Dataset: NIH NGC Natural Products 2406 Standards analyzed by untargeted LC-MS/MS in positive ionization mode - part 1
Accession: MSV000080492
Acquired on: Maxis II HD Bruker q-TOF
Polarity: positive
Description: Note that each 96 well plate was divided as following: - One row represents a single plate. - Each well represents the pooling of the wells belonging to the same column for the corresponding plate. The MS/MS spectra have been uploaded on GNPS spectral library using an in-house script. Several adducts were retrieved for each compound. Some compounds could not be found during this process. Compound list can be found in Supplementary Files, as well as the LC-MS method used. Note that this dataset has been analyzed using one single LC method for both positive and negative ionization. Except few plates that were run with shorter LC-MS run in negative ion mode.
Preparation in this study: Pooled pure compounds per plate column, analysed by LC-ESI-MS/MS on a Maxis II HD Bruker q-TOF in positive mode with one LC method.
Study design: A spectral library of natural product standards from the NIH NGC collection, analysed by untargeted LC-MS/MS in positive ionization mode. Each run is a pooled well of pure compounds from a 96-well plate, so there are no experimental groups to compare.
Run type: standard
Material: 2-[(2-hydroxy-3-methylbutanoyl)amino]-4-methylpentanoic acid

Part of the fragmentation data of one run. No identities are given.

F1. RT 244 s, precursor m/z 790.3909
abundant: [790.398]
low abundance: [297.131, 397.187, 401.182, 411.200, 511.257, 515.253, 525.273, 625.327, 626.331]

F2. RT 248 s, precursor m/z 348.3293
abundant: [270.317]
less abundant: [269.144, 271.318]
low abundance: [85.098, 129.070, 143.091, 196.004, 233.153, 270.741, 273.913]

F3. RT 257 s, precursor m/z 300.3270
abundant: [300.327]
less abundant: [107.083, 222.221, 223.079]
low abundance: [123.120, 149.132, 154.159, 169.975, 205.198, 283.303]

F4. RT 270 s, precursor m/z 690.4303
abundant: [690.440]
less abundant: [350.196]
low abundance: [100.113, 141.054, 210.151, 232.131, 336.184, 351.205, 368.208, 563.337]

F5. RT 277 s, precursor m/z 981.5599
abundant: [87.080, 173.153, 343.213]
less abundant: [165.077, 229.145, 243.121, 344.214, 457.279, 603.333, 717.410]

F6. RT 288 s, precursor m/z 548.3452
abundant: [129.092, 157.087]
less abundant: [271.154]
low abundance: [97.064, 130.096, 147.101, 158.093, 211.137, 272.160, 385.236]

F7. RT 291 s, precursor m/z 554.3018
abundant: [73.027, 91.055, 138.901, 225.048, 241.187, 285.004, 286.018, 299.061, 365.208]
less abundant: [307.114]

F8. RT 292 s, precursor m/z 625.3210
abundant: [625.328]
less abundant: [397.188]
low abundance: [155.061, 161.016, 173.105, 223.090, 297.098, 297.133, 351.169, 497.242]

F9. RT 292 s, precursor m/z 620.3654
abundant: [257.140]
less abundant: [87.081, 115.074, 129.090, 143.075, 147.105, 157.087, 173.157, 343.217, 467.545]

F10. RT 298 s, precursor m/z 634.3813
abundant: [115.077, 129.092, 157.087, 257.142]
less abundant: [143.070, 258.143, 271.156, 357.195, 371.212, 634.390]

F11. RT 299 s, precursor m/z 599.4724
abundant: [113.060, 148.106]
less abundant: [81.073, 85.063, 131.073, 149.098, 261.226, 279.237, 296.271]
low abundance: [151.149]

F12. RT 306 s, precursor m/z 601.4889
abundant: [113.059, 148.104]
less abundant: [85.065, 131.070, 189.167, 235.168, 243.204, 253.183, 270.215, 296.268]

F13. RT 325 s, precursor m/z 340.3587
abundant: [340.363]
less abundant: [88.077]
low abundance: [71.050, 71.089, 85.102, 119.040, 338.213]

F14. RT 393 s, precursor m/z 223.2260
abundant: [150.135]
less abundant: [79.054, 92.054, 93.069, 94.066, 107.088, 108.089, 122.103, 149.131, 206.198]

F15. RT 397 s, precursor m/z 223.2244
abundant: [150.137]
less abundant: [80.056, 81.069, 95.051, 105.070, 108.088, 122.104, 135.077, 149.137, 206.198]

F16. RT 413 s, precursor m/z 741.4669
abundant: [495.268, 663.457]
less abundant: [327.078, 383.140, 439.205, 496.272, 551.331, 607.396, 608.395, 664.463]

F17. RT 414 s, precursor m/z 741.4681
abundant: [383.139, 439.202, 495.269, 607.398, 663.460]
less abundant: [328.079, 496.270, 551.328, 608.396, 664.463]

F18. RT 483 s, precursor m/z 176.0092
abundant: [95.009, 104.015]
less abundant: [86.004, 96.001, 116.006, 125.010]
low abundance: [76.999, 86.996, 97.004, 146.007]

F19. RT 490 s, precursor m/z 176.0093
abundant: [95.008]
less abundant: [86.003, 86.992, 96.003, 104.014, 116.006, 125.010]
low abundance: [76.995, 98.996, 146.009]

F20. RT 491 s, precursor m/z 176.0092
abundant: [95.009, 116.006]
less abundant: [76.998, 86.001, 96.000, 104.014, 125.008, 146.008]
low abundance: [86.995, 97.007]

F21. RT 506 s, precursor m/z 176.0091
abundant: [95.009]
less abundant: [86.002, 86.994, 104.016, 116.005, 125.010, 146.007]
low abundance: [70.933, 76.996, 96.011]

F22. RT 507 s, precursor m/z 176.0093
abundant: [95.009]
less abundant: [86.005, 96.005, 104.013, 116.004]
low abundance: [77.976, 86.992, 105.014, 125.011, 146.006]
